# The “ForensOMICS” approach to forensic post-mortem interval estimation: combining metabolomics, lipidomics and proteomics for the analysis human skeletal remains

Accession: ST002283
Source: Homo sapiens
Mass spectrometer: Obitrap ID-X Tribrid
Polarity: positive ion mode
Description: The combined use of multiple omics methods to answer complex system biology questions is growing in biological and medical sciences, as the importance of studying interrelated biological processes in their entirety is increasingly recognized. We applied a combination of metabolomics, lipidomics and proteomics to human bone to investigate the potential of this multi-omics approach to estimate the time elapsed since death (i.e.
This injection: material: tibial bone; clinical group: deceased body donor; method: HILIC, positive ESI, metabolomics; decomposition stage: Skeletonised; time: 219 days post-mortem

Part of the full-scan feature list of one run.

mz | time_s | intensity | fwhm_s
195.1136 | 149 | 3.3e4 | 7
370.7357 | 149 | 3.1e4 | 5
709.4443 | 149 | 9.7e4 | 5
166.0859 | 149 | 7.2e4 | 13
152.0995 | 149 | 4.5e4 | 13
577.3656 | 150 | 1.1e5 | 6
493.6497 | 150 | 8.7e4 | 5
402.2333 | 150 | 7.0e4 | 10
418.3676 | 150 | 4.5e4 | 5
688.4332 | 150 | 4.0e4 | 4
753.4703 | 150 | 7.5e4 | 6
567.0255 | 150 | 6.0e4 | 5
537.6753 | 150 | 5.7e4 | 8
301.2045 | 150 | 4.8e4 | 7
600.4675 | 150 | 3.6e4 | 14
582.0361 | 150 | 3.4e4 | 5
192.1379 | 151 | 2.4e5 | 9
212.1178 | 151 | 2.2e5 | 3
240.1517 | 151 | 2.1e5 | 7
152.0815 | 151 | 1.9e5 | 5
173.4609 | 151 | 1.3e5 | 5
253.1905 | 151 | 1.1e5 | 5
468.3887 | 151 | 8.7e4 | 4
523.0000 | 151 | 7.5e4 | 8
508.6593 | 151 | 7.5e4 | 6
478.9740 | 151 | 6.7e4 | 6
125.0707 | 151 | 6.4e4 | 14
149.1070 | 151 | 6.2e4 | 5
537.5344 | 151 | 5.8e4 | 26
680.8048 | 151 | 4.6e4 | 14
521.7718 | 151 | 4.5e4 | 8
115.1227 | 151 | 4.3e4 | 8
129.1019 | 151 | 3.8e4 | 9
578.7463 | 151 | 3.5e4 | 4
948.7174 | 151 | 2.2e5 | 40
150.1274 | 151 | 2.0e5 | 5
165.1383 | 151 | 1.8e5 | 6
528.4053 | 151 | 1.7e5 | 15
178.1223 | 151 | 1.6e5 | 6
687.4311 | 151 | 1.5e5 | 7
141.1383 | 151 | 1.5e5 | 10
821.5690 | 151 | 1.4e5 | 30
526.4306 | 151 | 1.3e5 | 24
227.1750 | 151 | 1.2e5 | 10
832.6338 | 151 | 1.2e5 | 23
905.6945 | 151 | 1.2e5 | 23
328.2324 | 151 | 1.1e5 | 9
731.4572 | 151 | 1.0e5 | 6
775.4823 | 151 | 1.0e5 | 5
773.6165 | 151 | 7.9e4 | 6
902.6274 | 151 | 7.5e4 | 6
155.1540 | 151 | 7.2e4 | 8
153.1383 | 151 | 7.1e4 | 12
123.0550 | 151 | 7.1e4 | 9
493.9841 | 151 | 7.0e4 | 4
174.1122 | 151 | 6.1e4 | 7
921.6897 | 151 | 6.1e4 | 24
464.2993 | 151 | 6.0e4 | 6
797.4956 | 151 | 5.8e4 | 6
848.5141 | 151 | 5.7e4 | 13
358.2072 | 151 | 5.3e4 | 12
685.5639 | 151 | 5.1e4 | 11
713.0085 | 151 | 4.8e4 | 42
980.5926 | 151 | 4.5e4 | 5
363.1625 | 151 | 4.4e4 | 5
167.1540 | 151 | 4.4e4 | 7
270.1442 | 151 | 4.3e4 | 11
203.1175 | 151 | 4.2e4 | 9
519.0416 | 151 | 4.1e4 | 20
298.1393 | 151 | 4.1e4 | 14
107.0700 | 151 | 4.1e4 | 12
650.5118 | 151 | 3.9e4 | 5
386.2388 | 151 | 3.9e4 | 6
223.1801 | 151 | 3.8e4 | 5
178.1152 | 151 | 3.7e4 | 6
250.1797 | 151 | 3.4e4 | 3
710.4935 | 151 | 3.3e4 | 5
672.4095 | 151 | 3.3e4 | 4
624.9563 | 152 | 5.7e4 | 6
552.3507 | 153 | 8.1e4 | 7
255.0946 | 153 | 5.5e4 | 6
170.9695 | 153 | 4.4e4 | 20
333.2994 | 153 | 4.1e4 | 9
931.6347 | 153 | 3.2e4 | 4
712.5072 | 154 | 1.6e5 | 37
303.2022 | 154 | 7.0e4 | 12
217.1542 | 154 | 5.8e4 | 14
583.7437 | 154 | 5.5e4 | 19
216.0837 | 154 | 4.0e4 | 7
319.1361 | 154 | 3.8e4 | 10
754.5235 | 154 | 3.8e4 | 12
208.1077 | 154 | 3.3e4 | 18
186.9806 | 154 | 3.2e4 | 22
657.5335 | 154 | 3.1e4 | 7
584.4719 | 154 | 3.1e4 | 10
844.5856 | 155 | 3.7e4 | 14
613.0947 | 157 | 3.3e4 | 5
578.7467 | 157 | 3.2e4 | 4
466.4093 | 157 | 3.2e4 | 10
756.5332 | 158 | 1.3e5 | 5
705.0110 | 158 | 1.0e5 | 5
564.0703 | 158 | 7.2e4 | 5
171.0873 | 158 | 7.2e4 | 5
581.7009 | 158 | 7.0e4 | 5
642.1104 | 158 | 6.6e4 | 5
175.1226 | 158 | 6.0e4 | 13
206.1382 | 158 | 5.8e4 | 4
757.0344 | 158 | 4.1e4 | 16
177.1382 | 158 | 3.4e4 | 6
350.3262 | 158 | 3.4e4 | 13
700.4255 | 158 | 3.2e4 | 13
804.4876 | 159 | 4.8e4 | 19
580.9297 | 159 | 3.7e4 | 8
949.7206 | 159 | 1.1e5 | 19
568.3995 | 159 | 9.2e4 | 24
332.3307 | 159 | 8.9e4 | 5
302.1744 | 159 | 7.1e4 | 5
945.6496 | 159 | 5.9e4 | 10
651.7889 | 159 | 5.3e4 | 12
641.7759 | 159 | 5.0e4 | 10
129.1383 | 159 | 4.7e4 | 13
705.5126 | 159 | 4.6e4 | 5
528.9065 | 159 | 4.5e4 | 9
305.3027 | 159 | 4.3e4 | 49
749.5384 | 159 | 4.3e4 | 9
832.5042 | 159 | 4.3e4 | 8
392.3735 | 159 | 4.1e4 | 27
709.5138 | 159 | 3.9e4 | 16
936.5654 | 159 | 3.9e4 | 17
716.4360 | 159 | 3.9e4 | 21
342.2120 | 159 | 3.7e4 | 11
202.1798 | 159 | 3.6e4 | 3
695.1460 | 159 | 3.5e4 | 5
543.8410 | 159 | 3.4e4 | 3
416.2488 | 159 | 3.3e4 | 10
683.4997 | 159 | 3.3e4 | 9
204.1226 | 162 | 1.5e5 | 11
239.1749 | 162 | 9.9e4 | 7
469.7989 | 162 | 4.5e4 | 3
253.0790 | 162 | 4.0e4 | 22
801.0612 | 162 | 3.1e4 | 5
215.0481 | 162 | 5.5e4 | 6
376.3212 | 162 | 3.3e4 | 12
414.3213 | 163 | 5.1e4 | 4
880.6148 | 165 | 6.8e4 | 7
154.0607 | 165 | 3.8e4 | 6
121.0431 | 165 | 3.6e4 | 6
644.4580 | 165 | 3.6e4 | 9
147.0914 | 165 | 3.4e4 | 7
584.4723 | 166 | 3.3e4 | 13
298.1854 | 166 | 3.2e4 | 11
170.0960 | 166 | 1.4e5 | 11
103.0863 | 166 | 1.1e5 | 29
267.1311 | 166 | 1.1e5 | 29
568.7340 | 166 | 9.8e4 | 11
467.3006 | 166 | 7.9e4 | 18
134.0709 | 166 | 7.8e4 | 23
156.1379 | 166 | 6.7e4 | 10
163.1226 | 166 | 6.3e4 | 13
665.7963 | 166 | 6.2e4 | 4
130.1619 | 166 | 6.1e4 | 7
300.1550 | 166 | 5.3e4 | 22
135.0550 | 166 | 4.8e4 | 47
174.1233 | 166 | 4.1e4 | 6
154.0972 | 166 | 3.8e4 | 34
556.4045 | 166 | 3.8e4 | 7
924.6405 | 166 | 3.7e4 | 16
211.1436 | 166 | 3.5e4 | 17
779.0473 | 166 | 3.4e4 | 18
186.2212 | 166 | 3.3e4 | 18
511.8281 | 167 | 5.4e4 | 5
608.3842 | 167 | 1.7e5 | 21
533.3397 | 167 | 1.0e5 | 5
138.0546 | 167 | 8.2e4 | 11
166.0971 | 167 | 6.6e4 | 30
469.8619 | 167 | 4.7e4 | 25
223.1171 | 167 | 4.1e4 | 19
521.3343 | 168 | 7.7e4 | 23
290.2067 | 168 | 4.4e4 | 6
385.3789 | 168 | 4.3e4 | 14
666.1294 | 168 | 4.0e4 | 3
203.0808 | 168 | 3.3e4 | 28
477.3682 | 169 | 3.5e4 | 8
357.3472 | 169 | 3.3e4 | 10
464.3727 | 169 | 1.1e5 | 8
484.3797 | 169 | 3.9e4 | 4
259.1647 | 169 | 3.1e4 | 4
279.2311 | 170 | 5.1e4 | 9
469.2950 | 170 | 3.7e4 | 6
251.1748 | 170 | 3.6e4 | 11
414.3212 | 170 | 3.4e4 | 13
183.1123 | 170 | 3.2e4 | 16
203.1385 | 172 | 1.5e5 | 8
121.9659 | 172 | 7.3e4 | 41
255.0968 | 172 | 3.1e4 | 6
327.0075 | 172 | 1.3e5 | 38
401.2617 | 172 | 8.2e4 | 18
115.1227 | 172 | 7.0e4 | 17
331.0015 | 172 | 4.8e4 | 30
114.0547 | 172 | 3.7e4 | 6
228.1337 | 172 | 3.6e4 | 12
297.2419 | 172 | 3.6e4 | 24
165.0655 | 172 | 3.2e4 | 16
196.0964 | 172 | 3.1e4 | 17
124.0390 | 173 | 1.6e5 | 6
161.1070 | 173 | 1.1e5 | 20
231.0970 | 173 | 1.0e5 | 8
136.1118 | 173 | 9.0e4 | 15
224.0912 | 173 | 5.4e4 | 7
464.6333 | 173 | 5.2e4 | 18
340.2592 | 173 | 4.4e4 | 25
130.1335 | 173 | 3.9e4 | 18
242.0995 | 173 | 3.7e4 | 8
150.0546 | 173 | 3.3e4 | 23
195.0760 | 173 | 3.1e4 | 15
232.0786 | 173 | 2.1e5 | 10
696.4365 | 173 | 9.6e4 | 21
199.1073 | 173 | 7.9e4 | 13
489.3136 | 173 | 7.4e4 | 10
274.2735 | 173 | 6.1e4 | 16
183.0760 | 173 | 5.5e4 | 25
243.0969 | 173 | 5.4e4 | 4
181.1331 | 173 | 5.2e4 | 38
209.0917 | 173 | 5.0e4 | 25
284.1236 | 173 | 4.0e4 | 13
784.4886 | 173 | 3.9e4 | 18
240.1518 | 173 | 3.5e4 | 11
224.1023 | 174 | 4.4e4 | 19
564.3579 | 174 | 2.4e5 | 20
146.9800 | 174 | 2.2e5 | 35
127.0863 | 174 | 1.5e5 | 30
493.6498 | 174 | 1.4e5 | 15
599.3789 | 174 | 1.3e5 | 12
329.0046 | 174 | 1.2e5 | 51
652.4103 | 174 | 1.2e5 | 21
371.2276 | 174 | 1.0e5 | 19
423.2749 | 174 | 9.4e4 | 15
511.3264 | 174 | 8.7e4 | 11
151.1226 | 174 | 8.0e4 | 19
445.2878 | 174 | 7.8e4 | 20
688.4344 | 174 | 7.5e4 | 4
166.0859 | 174 | 7.1e4 | 20
609.3862 | 174 | 6.8e4 | 16
740.4628 | 174 | 6.6e4 | 18
103.9553 | 174 | 6.3e4 | 24
564.0710 | 174 | 5.8e4 | 5
578.3373 | 174 | 5.1e4 | 11
155.0812 | 174 | 4.7e4 | 16
144.0652 | 174 | 4.5e4 | 18
172.0964 | 174 | 4.3e4 | 12
123.9640 | 174 | 4.2e4 | 10
622.3948 | 174 | 4.0e4 | 14
128.1260 | 174 | 3.9e4 | 9
401.7635 | 174 | 3.8e4 | 9
128.0703 | 174 | 3.6e4 | 24
160.0965 | 175 | 2.0e5 | 8
492.2447 | 175 | 4.3e4 | 11
239.1017 | 175 | 3.3e4 | 10
201.9753 | 176 | 1.4e5 | 22
643.9068 | 176 | 1.0e5 | 19
538.3443 | 176 | 5.8e4 | 18
577.8673 | 176 | 5.5e4 | 23
152.0703 | 176 | 4.7e4 | 26
379.2489 | 176 | 4.6e4 | 23
173.1069 | 176 | 3.8e4 | 15
651.1204 | 176 | 3.8e4 | 4
534.3113 | 177 | 8.8e4 | 13
464.2989 | 177 | 6.4e4 | 12
508.9935 | 177 | 5.9e4 | 20
479.6433 | 177 | 4.6e4 | 16
598.0844 | 177 | 4.3e4 | 5
504.7916 | 177 | 4.2e4 | 19
110.0598 | 177 | 4.1e4 | 27
295.2262 | 177 | 3.8e4 | 20
202.1069 | 177 | 3.3e4 | 13
225.1593 | 177 | 1.6e5 | 9
508.3249 | 177 | 1.3e5 | 18
552.6855 | 177 | 1.1e5 | 20
841.5221 | 177 | 6.1e4 | 11
241.1178 | 177 | 4.3e4 | 20
392.7488 | 177 | 3.9e4 | 13
151.0499 | 177 | 3.3e4 | 3
732.4594 | 178 | 3.6e4 | 14
665.4181 | 179 | 1.8e5 | 13
490.2853 | 179 | 1.7e5 | 10
567.0261 | 179 | 1.3e5 | 13
731.9588 | 179 | 1.1e5 | 13
243.1334 | 179 | 9.5e4 | 9
599.8807 | 179 | 8.2e4 | 14
479.3089 | 179 | 7.7e4 | 12
819.5092 | 179 | 7.0e4 | 8
523.6692 | 179 | 6.3e4 | 18
164.1179 | 179 | 4.7e4 | 15
159.0761 | 179 | 4.2e4 | 20
314.1704 | 179 | 3.3e4 | 11
863.5349 | 179 | 3.2e4 | 8
264.1590 | 179 | 3.2e4 | 6
149.1070 | 180 | 2.3e5 | 17
203.1175 | 180 | 1.6e5 | 12
621.3918 | 180 | 1.6e5 | 16
211.1073 | 180 | 1.5e5 | 16
687.4309 | 180 | 1.4e5 | 18
753.4701 | 180 | 1.2e5 | 14
538.0102 | 180 | 1.1e5 | 16
555.3525 | 180 | 1.1e5 | 17
191.0923 | 180 | 1.1e5 | 20
577.3657 | 180 | 9.9e4 | 20
168.0652 | 180 | 7.5e4 | 10
596.7116 | 180 | 7.4e4 | 15
651.4552 | 180 | 4.9e4 | 3
218.0807 | 180 | 3.9e4 | 5
597.0460 | 180 | 3.6e4 | 20
152.1067 | 180 | 3.2e4 | 5
228.1954 | 180 | 3.1e4 | 33
157.0968 | 180 | 3.1e4 | 19
446.2593 | 180 | 2.5e5 | 8
643.4050 | 180 | 1.5e5 | 18
709.4442 | 180 | 1.5e5 | 16
797.4962 | 180 | 6.7e4 | 20
203.9707 | 180 | 6.5e4 | 24
128.1431 | 180 | 6.5e4 | 20
169.0968 | 180 | 6.3e4 | 19
231.1698 | 180 | 5.9e4 | 8
775.9850 | 180 | 5.8e4 | 19
214.1181 | 180 | 5.6e4 | 29
156.1128 | 180 | 4.4e4 | 30
153.0655 | 180 | 4.1e4 | 26
247.1436 | 180 | 4.0e4 | 23
250.9997 | 180 | 3.8e4 | 69
289.2367 | 180 | 3.6e4 | 20
156.0652 | 180 | 3.4e4 | 4
386.2390 | 180 | 3.1e4 | 17
326.1341 | 180 | 3.1e4 | 7
665.9199 | 181 | 1.1e5 | 16
552.3509 | 182 | 1.5e5 | 13
596.3770 | 182 | 8.4e4 | 14
611.3866 | 182 | 6.3e4 | 14
328.1860 | 182 | 3.7e4 | 20
611.0524 | 184 | 6.9e4 | 11
626.0622 | 184 | 5.1e4 | 9
385.2074 | 184 | 3.9e4 | 15
419.3155 | 184 | 1.9e5 | 23
523.0002 | 184 | 1.9e5 | 4
118.0859 | 184 | 1.9e5 | 30
537.6756 | 184 | 1.6e5 | 20
581.7017 | 184 | 1.4e5 | 8
478.9744 | 184 | 1.3e5 | 14
731.4573 | 184 | 1.3e5 | 14
139.1226 | 184 | 1.2e5 | 35
775.4833 | 184 | 1.1e5 | 14
167.1175 | 184 | 1.1e5 | 19
797.9979 | 184 | 7.4e4 | 12
142.1223 | 184 | 7.4e4 | 9
183.0913 | 184 | 7.4e4 | 16
820.0109 | 184 | 6.7e4 | 9
359.2103 | 184 | 6.1e4 | 9
213.1593 | 184 | 6.0e4 | 10
346.2768 | 184 | 5.9e4 | 53
122.0710 | 184 | 5.3e4 | 8
269.1239 | 184 | 5.3e4 | 19
447.2627 | 184 | 5.1e4 | 11
842.0239 | 184 | 5.0e4 | 9
333.2992 | 184 | 4.3e4 | 5
140.0703 | 184 | 4.2e4 | 25
227.1022 | 184 | 4.0e4 | 23
200.1025 | 184 | 3.9e4 | 17
222.1484 | 184 | 3.5e4 | 10
236.1641 | 184 | 3.4e4 | 6
685.5645 | 184 | 3.4e4 | 5
179.0634 | 184 | 3.4e4 | 3
115.0863 | 184 | 3.3e4 | 24
226.1797 | 184 | 3.2e4 | 12
600.4673 | 184 | 3.2e4 | 6
483.4081 | 184 | 3.1e4 | 31
427.3774 | 184 | 3.1e4 | 13
217.1330 | 184 | 3.1e4 | 18
556.4048 | 184 | 3.1e4 | 4
193.1332 | 184 | 3.1e4 | 36
640.4024 | 185 | 4.1e4 | 16
341.1805 | 187 | 1.1e5 | 8
567.6951 | 187 | 6.3e4 | 6
213.1230 | 187 | 5.6e4 | 31
190.0971 | 187 | 4.2e4 | 22
602.9429 | 187 | 4.1e4 | 10
129.0655 | 187 | 3.8e4 | 5
611.7216 | 187 | 3.7e4 | 5
229.1178 | 187 | 3.6e4 | 21
269.1126 | 187 | 3.6e4 | 12
844.5853 | 187 | 3.4e4 | 4
138.1023 | 187 | 3.3e4 | 4
215.1022 | 187 | 3.1e4 | 5
206.0920 | 188 | 2.0e5 | 6
170.0808 | 188 | 5.0e4 | 6
256.1286 | 188 | 3.4e4 | 11
197.0917 | 189 | 1.1e5 | 17
553.0194 | 189 | 5.2e4 | 16
236.1005 | 189 | 3.3e4 | 10
102.1275 | 189 | 2.1e5 | 15
508.6593 | 189 | 1.3e5 | 17
173.4595 | 189 | 1.1e5 | 3
